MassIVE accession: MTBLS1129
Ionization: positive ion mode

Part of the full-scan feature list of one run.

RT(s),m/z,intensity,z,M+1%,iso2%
41,136.015,1.7e4,-,-,-
41,232.013,7.8e3,-,-,-
41,255.006,5.7e3,-,-,-
41,156.040,5.1e3,-,-,-
41,278.020,4.8e3,-,-,-
41,167.997,4.7e3,-,-,-
41,209.023,3.5e3,-,-,-
41,223.032,6.7e3,-,-,-
41,250.093,6.5e3,-,-,-
41,84.044,3.7e3,-,-,-
41,296.029,3.2e3,-,-,-
42,404.175,1.8e4,-,-,-
42,426.156,5.2e3,1,33,-
42,360.185,4.0e3,-,-,-
42,248.149,2.3e4,-,-,-
44,218.980,4.7e3,-,-,-
44,182.985,4.1e3,-,-,-
44,112.978,4.0e3,-,-,-
44,241.979,3.3e3,-,-,-
44,236.070,1.7e4,-,-,-
45,126.990,4.3e3,-,-,-
45,184.003,3.9e3,-,-,-
45,272.933,3.4e3,-,-,-
45,236.073,1.7e4,-,-,-
45,231.907,3.4e3,-,-,-
45,102.091,3.5e3,-,-,-
46,255.942,5.8e3,-,-,-
46,273.955,8.2e3,-,-,-
46,187.057,4.1e3,-,-,-
46,130.016,3.6e3,-,-,-
46,232.927,3.9e3,-,-,-
47,203.035,6.7e3,-,-,-
48,236.070,1.8e4,-,-,-
48,218.977,4.9e3,-,-,-
48,206.048,8.8e3,-,-,-
48,257.975,4.1e3,-,-,-
49,159.028,6.9e3,-,-,-
49,347.037,5.8e3,-,-,-
49,220.023,4.5e3,-,-,-
49,364.064,7.8e3,-,-,-
